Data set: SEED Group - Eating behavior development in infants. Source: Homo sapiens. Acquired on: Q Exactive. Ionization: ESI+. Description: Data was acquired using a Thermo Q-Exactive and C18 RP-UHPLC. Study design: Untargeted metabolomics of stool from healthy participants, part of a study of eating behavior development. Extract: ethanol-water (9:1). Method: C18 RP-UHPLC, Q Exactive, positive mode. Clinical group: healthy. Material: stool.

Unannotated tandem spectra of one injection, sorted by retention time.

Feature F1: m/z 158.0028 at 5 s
- Main peaks (over 10%): 78.9971; 97.0076; 106.9919; 125.0025

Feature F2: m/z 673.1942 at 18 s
- Main peaks (over 10%): 125.0209; 184.0944; 485.3022; 673.1957
- Other peaks (up to 10%): 185.0977; 486.3038; 527.1379

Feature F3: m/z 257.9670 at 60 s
- Main peaks (over 10%): 58.0656; 234.9515; 257.9673
- Other peaks (up to 10%): 123.1168; 235.9512; 248.9403; 252.9620

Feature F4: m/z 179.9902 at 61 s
- Main peaks (over 10%): 84.9597; 174.9848
- Other peaks (up to 10%): 56.9652; 111.9684; 156.9743

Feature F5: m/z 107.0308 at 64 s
- Main peaks (over 10%): 56.9652; 75.0099; 84.0150; 93.0202; 97.0076
- Other peaks (up to 10%): 62.0023; 74.9756; 79.0544; 83.0254; 88.9525; 92.0305

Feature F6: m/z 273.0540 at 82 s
- Main peaks (over 10%): 56.9652; 84.9598; 183.0328; 201.0434; 227.0227; 232.9280; 245.0331; 250.0386; 250.9386
- Other peaks (up to 10%): 158.9281; 165.0224; 176.9384; 204.9329; 209.0111; 214.9172; 247.9498; 256.9547; 268.0496

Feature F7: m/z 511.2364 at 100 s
- Main peaks (over 10%): 349.1831; 365.1048; 511.2342
- Other peaks (up to 10%): 138.0546; 168.0652; 204.0868

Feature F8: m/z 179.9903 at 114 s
- Main peaks (over 10%): 84.9597; 107.0491; 174.9849
- Other peaks (up to 10%): 56.9652; 108.0525; 156.9742

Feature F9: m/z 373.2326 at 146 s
- Main peaks (over 10%): 89.0596; 90.0629; 133.0858; 134.0891
- Other peaks (up to 10%): 87.0441; 91.0636; 135.0902; 177.1120; 178.1153

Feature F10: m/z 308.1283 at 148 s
- Main peaks (over 10%): 205.0909; 227.1040
- Other peaks (up to 10%): 183.0777; 308.1291

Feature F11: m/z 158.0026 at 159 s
- Main peaks (over 10%): 97.0075; 106.9918; 125.0024
- Other peaks (up to 10%): 78.9971; 124.0462

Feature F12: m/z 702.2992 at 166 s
- Main peaks (over 10%): 207.0540; 233.0696; 251.0800; 277.0954; 497.2267
- Other peaks (up to 10%): 75.0443; 138.0549; 163.0278; 189.0434; 303.1107; 321.1222; 453.2006; 498.2304

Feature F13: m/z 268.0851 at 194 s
- Main peaks (over 10%): 227.0589; 245.0693; 263.0797
- Other peaks (up to 10%): 171.0326; 189.0433; 209.0481; 246.0727

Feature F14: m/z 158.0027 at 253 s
- Main peaks (over 10%): 97.0075; 106.9918; 125.0024
- Other peaks (up to 10%): 78.9971

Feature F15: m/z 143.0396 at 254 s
- Main peaks (over 10%): 70.0128; 79.0180; 84.9597; 88.0231; 120.0235
- Other peaks (up to 10%): 56.9652; 97.0075; 102.9701

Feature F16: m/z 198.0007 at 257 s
- Main peaks (over 10%): 106.9919; 125.0025; 158.0029; 174.9849; 176.0134; 198.0008
- Other peaks (up to 10%): 97.0075; 156.9742; 179.9903

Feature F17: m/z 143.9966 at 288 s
- Main peaks (over 10%): 56.9652; 70.0128; 79.0180; 84.9597; 88.0231; 102.9701; 120.0235; 121.9660
- Other peaks (up to 10%): 97.0075; 120.9807; 122.0191

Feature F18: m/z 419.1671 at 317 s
- Main peaks (over 10%): 373.1355; 391.1462; 409.1567
- Other peaks (up to 10%): 221.1536; 337.1122; 355.1244; 392.1494; 414.1619

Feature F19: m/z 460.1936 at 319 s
- Main peaks (over 10%): 373.1354; 391.1462; 414.1621
- Other peaks (up to 10%): 392.1494; 396.1514; 409.1566

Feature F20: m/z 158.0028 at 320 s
- Main peaks (over 10%): 97.0076; 106.9919; 125.0025
- Other peaks (up to 10%): 78.9971

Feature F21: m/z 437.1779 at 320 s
- Main peaks (over 10%): 171.1380; 373.1353; 391.1464; 409.1570; 414.1631
- Other peaks (up to 10%): 392.1497; 396.1517; 432.1737

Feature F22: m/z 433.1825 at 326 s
- Main peaks (over 10%): 387.1514; 405.1619; 423.1722
- Other peaks (up to 10%): 351.1282; 369.1408; 387.6531; 388.1554; 406.1652; 428.1783

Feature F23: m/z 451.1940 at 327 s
- Main peaks (over 10%): 387.1507; 405.1611; 423.1723; 428.1773
- Other peaks (up to 10%): 406.1644; 410.1646; 446.1893

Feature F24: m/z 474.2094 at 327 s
- Main peaks (over 10%): 387.1513; 405.1620; 428.1777
- Other peaks (up to 10%): 351.1275; 369.1400; 406.1651; 410.1671; 423.1724

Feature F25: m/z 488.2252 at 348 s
- Main peaks (over 10%): 401.1668; 419.1773; 442.1931
- Other peaks (up to 10%): 231.1742; 365.1431; 383.1556; 402.1699; 420.1805; 424.1826; 437.1877

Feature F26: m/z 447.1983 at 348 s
- Main peaks (over 10%): 365.1435; 383.1560; 392.1616; 401.1669; 419.1772
- Other peaks (up to 10%): 392.6632; 401.6683; 402.1700; 420.1808; 437.1878

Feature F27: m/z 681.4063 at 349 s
- Main peaks (over 10%): 337.2044; 355.2154; 373.2260
- Other peaks (up to 10%): 241.1109; 243.0902; 319.1940; 374.2296

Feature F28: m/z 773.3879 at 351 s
- Main peaks (over 10%): 401.1668; 419.1772; 437.1878; 629.3907
- Other peaks (up to 10%): 232.9787; 250.9894; 365.1438; 420.1809; 611.3796

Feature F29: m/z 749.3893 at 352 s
- Main peaks (over 10%): 401.1667; 419.1773; 437.1876; 629.3912
- Other peaks (up to 10%): 89.0596; 232.9791; 250.9889; 420.1800; 451.2137; 611.3795

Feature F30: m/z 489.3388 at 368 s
- Main peaks (over 10%): 85.0284; 383.1560; 401.1667; 402.1698; 403.1652; 419.1771; 420.1802; 489.3394
- Other peaks (up to 10%): 365.1440; 366.1470; 384.1591

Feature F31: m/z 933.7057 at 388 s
- Main peaks (over 10%): 243.0900; 319.1937; 337.2044; 355.2155; 635.4554
- Other peaks (up to 10%): 241.1109; 261.1005; 338.2076

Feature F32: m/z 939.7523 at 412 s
- Main peaks (over 10%): 321.2095; 339.2206; 357.2311; 639.4869
- Other peaks (up to 10%): 340.2238; 358.2344; 375.2414

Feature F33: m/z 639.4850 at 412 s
- Main peaks (over 10%): 321.2095; 339.2207; 357.2311
- Other peaks (up to 10%): 340.2241; 358.2344; 639.4910

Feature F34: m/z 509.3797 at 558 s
- Main peaks (over 10%): 509.3813
- Other peaks (up to 10%): 75.0356; 353.2113; 482.3477

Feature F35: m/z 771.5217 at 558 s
- Main peaks (over 10%): 59.0496; 545.3321; 771.5243
- Other peaks (up to 10%): 60.9635; 63.8841; 102.9786; 135.0432; 227.2004; 329.8074; 522.4578
